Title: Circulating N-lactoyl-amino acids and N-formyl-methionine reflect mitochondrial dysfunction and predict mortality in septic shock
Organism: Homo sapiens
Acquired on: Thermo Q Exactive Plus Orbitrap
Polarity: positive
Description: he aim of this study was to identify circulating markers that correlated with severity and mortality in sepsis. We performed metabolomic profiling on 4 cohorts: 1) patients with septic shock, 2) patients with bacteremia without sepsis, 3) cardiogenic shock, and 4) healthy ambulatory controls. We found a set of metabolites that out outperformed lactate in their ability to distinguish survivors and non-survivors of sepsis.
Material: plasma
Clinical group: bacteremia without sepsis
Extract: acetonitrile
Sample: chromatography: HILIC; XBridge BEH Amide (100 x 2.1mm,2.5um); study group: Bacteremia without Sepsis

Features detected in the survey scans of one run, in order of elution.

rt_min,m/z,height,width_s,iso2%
4.12,207.113,5.4e5,6,-
4.12,121.078,5.0e5,6,-
4.12,911.998,4.5e5,6,36
4.12,77.038,4.1e5,8,-
4.12,94.065,2.6e5,8,-
4.12,148.076,1.8e5,6,-
4.12,102.046,1.8e5,7,-
4.12,105.070,1.8e5,6,-
4.12,121.065,1.6e5,7,-
4.12,430.161,1.6e5,14,-
4.12,359.112,1.5e5,7,-
4.12,448.077,1.5e5,5,-
4.12,758.569,1.4e5,21,-
4.12,104.062,1.2e5,6,-
4.12,760.583,1.1e5,13,-
4.12,128.933,1.1e5,21,-
4.12,301.118,9.8e4,22,-
4.12,583.255,9.7e4,10,-
4.12,933.979,9.0e4,5,-
4.12,170.092,7.8e4,14,-
4.12,147.113,7.1e4,8,-
4.12,317.161,6.9e4,9,-
4.12,418.143,5.9e4,22,-
4.12,329.005,5.8e4,57,-
4.12,119.085,5.0e4,23,-
4.14,192.065,7.7e5,6,-
4.14,253.056,3.4e5,6,-
4.14,436.122,3.3e5,7,-
4.14,234.167,3.2e5,6,-
4.14,685.925,2.3e5,6,-
4.14,477.213,2.2e5,12,-
4.14,282.027,2.2e5,7,-
4.14,136.076,2.2e5,9,-
4.14,912.929,2.1e5,5,-
4.14,409.067,2.1e5,5,-
4.14,236.171,1.6e5,6,-
4.14,247.048,1.5e5,6,-
4.14,192.105,1.3e5,6,-
4.14,99.067,1.3e5,12,-
4.14,263.139,1.2e5,5,-
4.14,92.037,9.7e4,11,-
4.14,323.053,9.6e4,5,-
4.14,110.071,9.5e4,11,-
4.14,662.193,9.4e4,5,-
4.14,111.092,8.8e4,40,-
4.14,92.058,7.4e4,9,-
4.14,261.094,7.4e4,5,-
4.14,879.961,7.2e4,5,-
4.14,285.123,6.7e4,13,-
4.14,156.077,6.6e4,13,-
4.14,93.021,6.0e4,7,-
4.14,380.256,5.8e4,17,-
4.14,221.111,5.6e4,11,-
4.14,138.066,5.0e4,13,-
4.14,87.055,4.3e4,36,-
4.15,702.951,5.6e5,7,34
4.15,723.881,4.8e5,7,42
4.15,302.196,3.3e5,6,-
4.15,85.028,3.0e5,6,-
4.15,397.111,2.4e5,5,-
4.15,291.031,2.3e5,10,-
4.15,359.124,1.8e5,15,-
4.15,333.078,1.7e5,5,-
4.15,593.333,1.7e5,8,-
4.15,135.003,1.2e5,9,-
4.15,214.144,9.4e4,7,-
4.15,117.114,7.5e4,5,-
4.17,122.081,9.1e5,17,-
4.17,591.317,5.9e5,8,-
4.17,159.076,1.3e5,6,-
4.17,154.061,1.2e5,8,-
4.17,246.090,1.2e5,10,-
4.17,152.071,1.2e5,6,-
4.17,226.024,1.1e5,5,-
4.17,226.082,9.2e4,7,-
4.17,501.198,6.4e4,13,-
4.19,817.020,6.0e5,4,-
4.19,446.259,2.1e5,6,-
4.19,80.948,2.0e5,5,-
4.19,138.013,1.3e5,10,-
4.19,82.945,7.9e4,5,-
4.21,176.066,4.8e5,5,-
4.21,402.233,4.7e5,5,-
4.21,589.302,2.7e5,6,-
4.21,220.064,2.5e5,5,-
4.21,254.125,2.1e5,7,-
4.21,246.108,1.7e5,6,-
4.21,130.050,1.4e5,5,-
4.21,88.869,1.3e5,5,-
4.21,223.021,7.7e4,6,-
4.21,188.092,7.3e4,18,-
4.21,351.158,5.9e4,5,-
4.23,358.207,4.7e5,5,-
4.23,319.116,1.4e5,3,-
4.23,104.769,1.2e5,5,-
4.23,934.953,8.2e4,18,-
4.23,228.232,4.8e4,13,-
4.23,109.103,4.6e4,8,-
4.25,88.317,4.2e5,7,-
4.25,248.043,4.0e5,7,-
4.25,319.136,2.0e5,5,-
4.25,250.038,1.4e5,6,-
4.25,363.162,1.2e5,5,-
4.25,75.031,1.2e5,7,-
4.25,985.945,1.0e5,8,-
4.25,101.215,6.0e4,6,-
4.25,73.028,5.7e4,8,-
4.25,291.065,5.6e4,9,-
4.27,173.128,6.3e5,9,-
4.27,100.992,5.9e5,8,-
4.27,314.181,4.2e5,5,-
4.27,132.119,3.4e5,11,-
4.27,92.877,2.1e5,5,-
4.27,289.069,1.4e5,9,-
4.27,331.941,1.1e5,7,-
4.27,285.936,9.6e4,6,-
4.27,295.920,9.1e4,6,-
4.27,345.026,5.6e4,6,-
4.27,424.200,5.5e4,9,-
4.29,115.087,4.2e5,11,-
4.29,86.426,4.0e5,6,-
4.29,86.539,3.4e5,5,-
4.29,313.931,3.2e5,7,-
4.29,558.882,2.5e5,6,-
4.29,198.719,1.9e5,6,-
4.29,386.983,1.6e5,6,-
4.29,88.542,1.5e5,6,-
4.29,659.805,1.1e5,5,-
4.29,376.510,9.6e4,7,-
4.29,386.947,9.6e4,6,-
4.29,227.236,9.1e4,7,-
4.29,194.462,8.3e4,5,-
4.29,423.795,6.5e4,7,-
4.29,376.522,5.9e4,8,-
4.29,364.142,5.3e4,20,-
4.29,441.807,5.3e4,8,-
4.29,104.881,4.1e4,6,-
4.29,87.046,3.6e4,16,-
4.31,576.106,7.6e5,6,-
4.31,822.919,3.5e5,7,-
4.31,337.142,2.2e5,23,-
4.31,818.887,1.5e5,6,-
4.31,898.935,1.4e5,11,-
4.31,408.179,1.0e5,26,-
4.31,93.065,8.4e4,5,-
4.31,190.107,7.9e4,14,-
4.31,392.287,7.4e4,5,-
4.31,266.106,6.7e4,7,-
4.31,255.123,6.5e4,5,-
4.31,290.105,5.8e4,6,-
4.31,187.126,4.9e4,18,-
4.31,327.008,3.9e4,25,-
4.33,629.496,4.1e5,5,-
4.33,582.127,3.8e5,6,-
4.33,253.128,2.6e5,5,-
4.33,303.112,2.3e5,7,-
4.33,270.155,2.2e5,5,-
4.33,396.043,1.8e5,5,-
4.33,223.108,1.1e5,6,-
4.33,478.197,6.8e4,14,-
4.33,97.076,4.9e4,18,-
4.33,255.226,3.4e4,5,-
4.33,203.082,3.2e4,5,-
4.35,263.139,3.2e5,6,-
4.35,242.068,1.4e5,7,-
4.35,142.086,1.4e5,7,-
4.35,410.081,6.1e4,8,-
4.37,246.108,6.6e5,6,-
4.37,503.114,2.8e5,7,-
4.37,276.181,2.3e5,6,-
4.37,408.084,1.9e5,10,-
4.37,337.176,1.4e5,10,-
4.37,182.081,1.0e5,14,-
4.37,615.373,5.9e4,6,-
4.37,217.107,5.1e4,10,-
4.37,403.320,4.6e4,5,-
4.37,519.089,4.2e4,8,-
4.39,202.119,8.1e5,9,-
4.39,159.113,5.2e5,7,-
4.39,209.102,2.2e5,5,-
4.39,84.081,2.1e5,4,-
4.39,279.134,6.7e4,7,-
4.39,632.399,6.5e4,6,-
4.39,422.195,4.5e4,5,-
4.39,160.153,3.9e4,7,-
4.39,71.060,2.8e4,12,-
4.41,100.076,4.6e5,6,-
4.41,160.097,1.8e5,5,-
4.41,132.120,1.6e5,5,-
4.41,997.947,1.3e5,6,-
4.41,237.087,9.8e4,11,-
4.41,139.988,8.8e4,41,-
4.41,175.087,6.6e4,8,-
4.41,268.090,5.6e4,6,-
4.41,124.076,3.9e4,12,-
4.41,175.108,3.0e4,12,-
4.41,88.112,2.5e4,11,-
4.43,243.074,2.4e5,7,-
4.43,248.043,2.4e5,8,-
4.43,171.113,2.4e5,7,-
